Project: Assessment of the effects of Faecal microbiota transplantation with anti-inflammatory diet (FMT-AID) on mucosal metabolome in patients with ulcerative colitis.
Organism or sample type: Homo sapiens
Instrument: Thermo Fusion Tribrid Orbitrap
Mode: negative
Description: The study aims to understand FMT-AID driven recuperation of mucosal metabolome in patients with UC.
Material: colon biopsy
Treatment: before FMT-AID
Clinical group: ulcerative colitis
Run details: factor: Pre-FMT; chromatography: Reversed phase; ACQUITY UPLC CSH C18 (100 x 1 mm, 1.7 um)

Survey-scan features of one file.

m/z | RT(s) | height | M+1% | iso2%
159.0298 | 10 | 8.7e3 | - | -
396.8913 | 10 | 7.9e3 | - | -
163.0611 | 10 | 6.2e3 | - | -
79.9572 | 12 | 6.3e3 | - | -
198.8853 | 14 | 1.8e4 | - | -
174.9263 | 14 | 1.7e4 | - | -
324.8825 | 14 | 1.1e4 | - | -
171.9317 | 14 | 8.4e3 | - | -
257.8566 | 16 | 1.3e4 | - | -
152.9253 | 16 | 8.8e3 | - | -
165.0403 | 16 | 8.5e3 | - | -
156.0301 | 16 | 7.8e3 | - | -
139.0148 | 16 | 6.3e3 | - | -
146.9232 | 17 | 9.8e4 | - | -
129.9362 | 17 | 8.9e4 | - | -
91.0127 | 17 | 4.0e4 | - | -
163.8973 | 17 | 2.7e4 | - | -
119.9074 | 17 | 1.7e4 | - | -
330.8993 | 17 | 1.1e4 | - | -
336.8907 | 17 | 1.1e4 | - | -
247.9237 | 17 | 9.9e3 | - | -
85.9464 | 17 | 8.1e3 | - | -
314.8736 | 17 | 7.9e3 | - | -
343.9062 | 17 | 7.7e3 | - | -
306.8591 | 17 | 7.3e3 | - | -
458.8618 | 17 | 7.1e3 | - | -
118.9267 | 19 | 5.2e4 | - | -
291.8651 | 19 | 3.3e4 | - | -
356.8308 | 19 | 3.0e4 | - | -
322.8869 | 19 | 2.9e4 | - | -
375.8781 | 19 | 2.2e4 | - | -
348.8592 | 19 | 1.6e4 | - | -
377.8440 | 19 | 1.5e4 | - | -
437.8485 | 19 | 1.1e4 | - | -
241.8921 | 19 | 9.9e3 | - | -
136.8944 | 19 | 9.1e3 | - | -
205.9327 | 19 | 9.0e3 | - | -
182.9000 | 19 | 8.8e3 | - | -
121.9044 | 19 | 6.9e3 | - | -
439.8886 | 19 | 6.6e3 | - | -
283.9294 | 19 | 6.1e3 | - | -
181.9319 | 19 | 6.0e3 | - | -
171.9469 | 19 | 6.0e3 | - | -
275.9188 | 21 | 3.7e4 | - | -
328.9038 | 21 | 2.6e4 | - | -
311.8336 | 21 | 2.1e4 | - | -
116.9259 | 21 | 1.3e4 | - | -
116.9314 | 21 | 1.2e4 | - | -
136.8920 | 21 | 1.1e4 | - | -
427.8586 | 21 | 9.3e3 | - | -
443.8657 | 21 | 9.1e3 | - | -
108.9355 | 21 | 8.0e3 | - | -
536.8231 | 21 | 8.0e3 | - | -
236.8780 | 21 | 6.2e3 | - | -
286.9699 | 21 | 6.2e3 | - | -
241.8826 | 23 | 7.2e4 | - | -
260.9164 | 23 | 5.4e4 | - | -
184.9159 | 23 | 5.0e4 | - | -
91.0131 | 23 | 4.4e4 | - | -
365.8839 | 23 | 4.2e4 | - | -
309.8565 | 23 | 3.9e4 | - | -
91.0053 | 23 | 3.8e4 | - | -
102.9334 | 23 | 2.8e4 | - | -
209.9269 | 23 | 2.4e4 | - | -
420.8412 | 23 | 2.3e4 | - | -
291.8838 | 23 | 2.3e4 | - | -
369.8611 | 23 | 1.6e4 | - | -
89.0337 | 23 | 1.6e4 | - | -
208.9317 | 23 | 1.4e4 | - | -
421.8836 | 23 | 1.3e4 | - | -
433.8714 | 23 | 1.2e4 | - | -
194.9058 | 23 | 1.1e4 | - | -
209.9191 | 23 | 1.1e4 | - | -
350.8585 | 23 | 1.1e4 | - | -
488.8288 | 23 | 9.5e3 | - | -
387.8340 | 23 | 8.6e3 | - | -
146.9314 | 23 | 7.3e3 | - | -
137.0355 | 23 | 6.4e3 | - | -
235.9332 | 23 | 6.3e3 | - | -
160.9354 | 24 | 1.1e5 | - | -
114.9339 | 24 | 9.6e4 | - | -
303.9137 | 24 | 8.8e4 | - | -
352.8538 | 24 | 6.8e4 | - | -
261.8511 | 24 | 5.9e4 | 15 | -
99.9256 | 24 | 5.0e4 | - | -
353.8961 | 24 | 5.0e4 | - | -
307.8907 | 24 | 4.5e4 | - | -
371.9011 | 24 | 4.3e4 | - | -
424.8183 | 24 | 2.5e4 | - | -
309.8701 | 24 | 2.4e4 | - | -
236.9266 | 24 | 2.1e4 | - | -
237.9304 | 24 | 1.9e4 | - | -
329.8386 | 24 | 1.7e4 | - | -
311.8519 | 24 | 1.5e4 | - | -
143.9353 | 24 | 1.4e4 | - | -
89.0259 | 24 | 1.4e4 | - | -
218.8538 | 24 | 1.3e4 | - | -
213.8876 | 24 | 1.2e4 | - | -
357.8730 | 24 | 1.1e4 | - | -
324.8589 | 24 | 9.9e3 | - | -
98.9390 | 24 | 9.9e3 | - | -
297.9009 | 24 | 9.2e3 | - | -
241.9000 | 24 | 8.6e3 | - | -
200.8808 | 24 | 8.5e3 | - | -
256.8465 | 24 | 8.2e3 | - | -
445.8315 | 24 | 8.2e3 | - | -
492.8054 | 24 | 8.0e3 | - | -
320.8645 | 24 | 7.2e3 | - | -
154.8953 | 24 | 6.4e3 | - | -
134.8945 | 26 | 3.6e4 | - | -
246.8866 | 26 | 3.4e4 | - | -
159.9390 | 26 | 2.6e4 | - | -
161.9355 | 26 | 1.5e4 | - | -
116.9145 | 26 | 1.3e4 | - | -
113.9261 | 26 | 1.2e4 | - | -
100.9257 | 26 | 7.6e3 | - | -
193.9322 | 26 | 6.5e3 | - | -
132.0746 | 26 | 6.5e3 | - | -
91.0056 | 28 | 3.8e4 | - | -
91.0134 | 28 | 2.4e4 | - | -
215.8685 | 28 | 2.2e4 | - | -
91.0061 | 28 | 2.1e4 | - | -
145.9235 | 28 | 2.0e4 | - | -
130.9440 | 28 | 1.7e4 | - | -
142.9289 | 28 | 9.9e3 | - | -
327.8593 | 28 | 6.5e3 | - | -
161.9256 | 28 | 6.2e3 | - | -
225.8974 | 30 | 9.1e4 | - | -
197.9024 | 30 | 4.9e4 | - | -
227.8944 | 30 | 3.0e4 | - | -
135.9019 | 30 | 2.3e4 | - | -
199.8995 | 30 | 1.6e4 | - | -
114.9886 | 31 | 4.6e4 | - | -
102.9886 | 31 | 4.3e4 | - | -
326.9009 | 33 | 1.2e5 | - | -
173.0067 | 33 | 1.0e5 | - | -
157.0117 | 35 | 8.1e4 | - | -
158.9701 | 35 | 3.8e4 | - | -
213.0857 | 37 | 9.3e4 | - | -
125.0044 | 40 | 1.1e5 | - | -
188.0227 | 42 | 1.2e5 | - | -
71.0137 | 42 | 1.2e5 | - | -
131.0825 | 42 | 9.3e4 | - | -
131.0349 | 42 | 6.6e4 | - | -
309.0624 | 44 | 1.2e5 | - | -
315.0295 | 44 | 1.2e5 | - | -
159.9390 | 44 | 1.2e5 | - | -
308.0645 | 44 | 1.0e5 | - | -
267.0079 | 44 | 1.0e5 | - | -
145.0314 | 44 | 9.8e4 | - | -
373.0333 | 44 | 9.7e4 | - | -
193.9894 | 44 | 9.6e4 | - | -
173.5382 | 44 | 9.2e4 | - | -
168.9888 | 44 | 7.6e4 | - | -
204.9425 | 44 | 7.2e4 | - | -
123.9852 | 44 | 6.9e4 | - | -
121.9695 | 44 | 6.5e4 | - | -
115.0207 | 44 | 5.9e4 | - | -
161.0260 | 45 | 1.2e5 | - | -
99.0086 | 45 | 1.1e5 | - | -
96.9674 | 45 | 6.6e4 | - | -
551.1471 | 47 | 9.5e4 | - | -
462.9624 | 47 | 8.7e4 | - | -
247.0574 | 47 | 8.3e4 | - | -
266.0883 | 47 | 8.3e4 | - | -
233.0780 | 47 | 7.9e4 | - | -
300.9095 | 47 | 7.9e4 | - | -
98.9838 | 47 | 6.1e4 | - | -
159.0106 | 47 | 6.0e4 | - | -
202.9324 | 47 | 5.9e4 | - | -
290.0996 | 47 | 5.6e4 | - | -
220.0827 | 47 | 5.5e4 | - | -
303.0491 | 47 | 5.4e4 | - | -
313.9968 | 47 | 5.3e4 | - | -
295.9862 | 47 | 3.9e4 | - | -
209.0667 | 49 | 9.2e4 | - | -
301.0445 | 49 | 8.8e4 | - | -
233.0070 | 49 | 8.2e4 | - | -
258.0387 | 49 | 5.6e4 | - | -
397.8901 | 49 | 5.2e4 | - | -
103.0035 | 49 | 5.1e4 | - | -
585.0777 | 49 | 4.9e4 | - | -
259.0303 | 49 | 4.3e4 | - | -
342.0711 | 49 | 4.1e4 | - | -
356.9876 | 49 | 3.6e4 | - | -
387.0541 | 49 | 3.4e4 | - | -
365.0491 | 51 | 1.2e5 | - | -
344.0755 | 51 | 1.0e5 | - | -
243.8134 | 51 | 9.6e4 | - | -
96.9713 | 51 | 8.6e4 | - | -
241.0121 | 51 | 7.8e4 | - | -
466.0363 | 51 | 6.4e4 | - | -
353.0534 | 51 | 6.0e4 | - | -
149.0454 | 51 | 5.3e4 | - | -
202.9962 | 51 | 5.1e4 | - | -
194.9160 | 51 | 5.1e4 | - | -
500.1261 | 51 | 5.0e4 | - | -
421.0391 | 51 | 4.4e4 | - | -
258.9761 | 51 | 4.0e4 | - | -
390.0809 | 51 | 3.5e4 | - | -
439.0496 | 51 | 3.4e4 | - | -
527.1022 | 51 | 2.6e4 | - | -
518.1365 | 51 | 2.6e4 | - | -
549.1678 | 52 | 1.3e5 | - | -
361.0179 | 52 | 1.1e5 | - | -
96.9709 | 52 | 1.0e5 | - | -
797.0939 | 52 | 9.9e4 | - | -
319.0437 | 52 | 9.7e4 | - | -
408.0469 | 52 | 9.6e4 | - | -
245.0070 | 52 | 8.5e4 | - | -
96.9798 | 52 | 8.3e4 | - | -
379.0284 | 52 | 8.0e4 | - | -
426.0576 | 52 | 7.3e4 | - | -
197.0393 | 52 | 6.7e4 | - | -
261.0019 | 52 | 6.6e4 | - | -
861.1702 | 52 | 6.0e4 | 31 | -
417.0208 | 52 | 4.6e4 | - | -
381.0484 | 52 | 4.3e4 | - | -
413.0745 | 52 | 3.8e4 | - | -
194.9183 | 52 | 3.6e4 | - | -
529.0216 | 52 | 3.4e4 | - | -
154.9751 | 52 | 3.2e4 | - | -
481.0605 | 52 | 2.5e4 | - | -
181.9001 | 52 | 2.3e4 | - | -
386.9737 | 54 | 1.3e5 | - | -
504.0528 | 54 | 1.3e5 | - | -
413.0332 | 54 | 1.3e5 | - | -
552.9535 | 54 | 1.2e5 | - | -
126.9801 | 54 | 1.2e5 | - | -
484.9870 | 54 | 1.1e5 | - | -
294.9278 | 54 | 1.0e5 | - | -
424.9659 | 54 | 7.9e4 | - | -
343.0203 | 54 | 7.7e4 | - | -
137.8917 | 54 | 7.5e4 | - | -
617.0297 | 54 | 7.3e4 | - | -
574.9357 | 54 | 7.2e4 | - | -
161.0626 | 54 | 6.9e4 | - | -
250.9729 | 54 | 5.6e4 | - | -
273.0383 | 54 | 5.3e4 | - | -
488.8775 | 54 | 5.2e4 | - | -
306.9393 | 54 | 4.9e4 | - | -
178.9402 | 54 | 4.7e4 | - | -
261.0730 | 54 | 4.6e4 | - | -
158.9253 | 54 | 4.4e4 | - | -
132.9234 | 54 | 4.2e4 | - | -
510.8594 | 54 | 4.1e4 | - | -
602.0302 | 54 | 4.0e4 | - | -
390.0364 | 54 | 3.8e4 | - | -
199.0013 | 54 | 3.6e4 | - | -
346.0727 | 54 | 3.3e4 | - | -
505.0733 | 54 | 3.3e4 | - | -
192.9674 | 54 | 3.2e4 | - | -
496.0033 | 54 | 3.0e4 | - | -
431.0437 | 54 | 2.6e4 | - | -
101.9336 | 54 | 2.1e4 | - | -
593.0897 | 54 | 2.1e4 | - | -
715.0066 | 54 | 2.0e4 | - | -
526.9979 | 54 | 2.0e4 | - | -
284.9785 | 54 | 1.9e4 | - | -
145.9235 | 54 | 1.9e4 | - | -
210.9105 | 54 | 1.8e4 | - | -
579.0739 | 54 | 1.8e4 | - | -
428.8475 | 54 | 1.7e4 | - | -
260.9337 | 56 | 7.6e4 | - | -
254.9913 | 56 | 7.5e4 | - | -
290.0107 | 56 | 6.9e4 | - | -
197.8950 | 56 | 6.4e4 | - | -
110.9756 | 56 | 5.6e4 | - | -
394.9598 | 56 | 5.5e4 | - | -
306.9980 | 56 | 3.7e4 | - | -
268.9834 | 56 | 2.5e4 | - | -
176.9406 | 56 | 2.5e4 | - | -
176.9617 | 56 | 2.5e4 | - | -
310.9940 | 56 | 2.1e4 | - | -
138.8899 | 56 | 2.0e4 | - | -
313.0097 | 56 | 1.7e4 | - | -
308.9786 | 56 | 1.7e4 | - | -
266.9586 | 58 | 8.9e4 | - | -
194.9278 | 58 | 8.8e4 | - | -
152.0022 | 58 | 8.4e4 | - | -
259.0678 | 58 | 5.2e4 | - | -
178.9422 | 58 | 5.1e4 | - | -
98.9557 | 58 | 4.7e4 | - | -
190.9517 | 58 | 3.8e4 | - | -
124.9913 | 58 | 3.7e4 | - | -
80.9825 | 58 | 3.6e4 | - | -
374.9055 | 58 | 3.5e4 | - | -
138.9801 | 58 | 1.9e4 | - | -
489.0418 | 59 | 1.1e5 | - | -
476.9584 | 59 | 9.4e4 | - | -
388.0652 | 59 | 7.6e4 | - | -
133.0305 | 59 | 6.4e4 | - | -
381.8118 | 59 | 6.4e4 | - | -
290.0883 | 59 | 4.8e4 | - | -
326.0650 | 59 | 4.7e4 | - | -
396.8875 | 59 | 4.4e4 | - | -
259.0327 | 59 | 4.1e4 | - | -
159.9652 | 59 | 3.8e4 | - | -
230.0153 | 59 | 3.6e4 | - | -
199.9692 | 59 | 2.9e4 | - | -
258.9792 | 59 | 2.8e4 | - | -
303.8166 | 59 | 2.8e4 | - | -
383.8089 | 59 | 2.6e4 | - | -
233.8349 | 59 | 2.3e4 | - | -
399.0103 | 59 | 1.7e4 | - | -
252.9733 | 61 | 1.1e5 | - | -
294.9991 | 61 | 1.0e5 | - | -
133.0169 | 61 | 9.8e4 | - | -
350.0415 | 61 | 8.7e4 | - | -
132.9976 | 61 | 8.6e4 | - | -
159.0106 | 61 | 7.6e4 | - | -
303.0125 | 61 | 7.6e4 | - | -
118.9483 | 61 | 6.5e4 | - | -
356.9905 | 61 | 6.5e4 | - | -
214.9963 | 61 | 6.1e4 | - | -
371.0151 | 61 | 6.0e4 | - | -
332.0309 | 61 | 5.3e4 | - | -
438.9816 | 61 | 5.2e4 | - | -
259.0304 | 61 | 4.9e4 | - | -
459.0677 | 61 | 4.8e4 | - | -
560.0792 | 61 | 4.6e4 | - | -
363.0335 | 61 | 4.2e4 | - | -
209.8085 | 61 | 3.8e4 | - | -
167.8367 | 61 | 3.4e4 | - | -
190.9730 | 61 | 3.4e4 | - | -
169.8335 | 61 | 3.2e4 | - | -
80.9666 | 61 | 3.0e4 | - | -
321.0229 | 61 | 2.3e4 | - | -
460.9635 | 61 | 2.2e4 | - | -
305.8135 | 61 | 1.6e4 | - | -
132.9492 | 61 | 1.6e4 | - | -
132.9295 | 61 | 1.4e4 | - | -
71.0137 | 63 | 8.8e4 | - | -
316.0354 | 63 | 6.0e4 | - | -
142.9985 | 63 | 5.7e4 | - | -
257.0070 | 63 | 5.0e4 | - | -
370.9787 | 63 | 4.5e4 | - | -
221.9026 | 63 | 3.6e4 | - | -
343.0518 | 63 | 3.4e4 | - | -
207.8114 | 63 | 3.0e4 | - | -
146.9618 | 63 | 2.8e4 | - | -
143.9703 | 63 | 2.3e4 | - | -
415.0262 | 63 | 1.6e4 | - | -
274.1047 | 65 | 1.2e5 | - | -
133.0172 | 65 | 1.1e5 | - | -
257.8792 | 65 | 8.1e4 | - | -
133.0313 | 65 | 7.9e4 | - | -
211.0014 | 65 | 6.7e4 | - | -
357.0712 | 65 | 5.5e4 | - | -
132.9965 | 65 | 4.1e4 | - | -
337.0777 | 65 | 3.4e4 | - | -
391.0649 | 65 | 2.2e4 | - | -
116.0352 | 66 | 8.9e4 | - | -
259.8763 | 66 | 4.8e4 | - | -
116.0716 | 66 | 4.3e4 | - | -
264.9889 | 66 | 3.9e4 | - | -
146.9966 | 66 | 3.9e4 | - | -
148.0437 | 66 | 3.8e4 | - | -
197.8129 | 66 | 2.7e4 | - | -
195.8159 | 66 | 2.2e4 | - | -
233.0083 | 68 | 9.2e4 | - | -
136.0281 | 68 | 5.6e4 | - | -
259.0312 | 68 | 3.8e4 | - | -
457.0525 | 68 | 1.1e4 | - | -
200.9335 | 70 | 6.3e4 | - | -
300.0398 | 70 | 5.4e4 | - | -
298.9106 | 70 | 5.3e4 | - | -
358.9480 | 70 | 5.3e4 | - | -
273.8240 | 70 | 1.9e4 | - | -
281.0198 | 70 | 1.8e4 | - | -
271.8270 | 70 | 1.7e4 | - | -
140.9303 | 70 | 1.6e4 | - | -
382.0312 | 70 | 1.4e4 | - | -
245.8104 | 72 | 6.3e4 | - | -
152.9958 | 72 | 6.1e4 | - | -
89.0332 | 72 | 3.9e4 | - | -
206.8700 | 72 | 3.5e4 | - | -
80.9167 | 72 | 3.1e4 | - | -
266.9889 | 72 | 2.0e4 | - | -
164.8394 | 72 | 1.9e4 | - | -
126.9981 | 72 | 1.8e4 | - | -
243.0277 | 72 | 1.6e4 | - | -
448.0864 | 72 | 1.5e4 | - | -
383.8876 | 72 | 1.5e4 | - | -
239.8211 | 72 | 1.5e4 | - | -
315.8846 | 72 | 1.4e4 | - | -
144.0302 | 72 | 1.3e4 | - | -
320.8926 | 72 | 9.4e3 | - | -
161.0262 | 73 | 8.7e4 | - | -
78.9187 | 73 | 2.9e4 | - | -
217.8834 | 73 | 2.4e4 | - | -
239.7605 | 73 | 1.6e4 | - | -
243.7554 | 73 | 1.6e4 | - | -
177.0192 | 73 | 1.4e4 | - | -
186.0456 | 75 | 1.0e5 | - | -
125.0010 | 75 | 4.7e4 | - | -
114.0243 | 75 | 4.4e4 | - | -
157.8627 | 75 | 3.6e4 | - | -
160.0299 | 75 | 2.4e4 | - | -
208.8670 | 75 | 1.9e4 | - | -
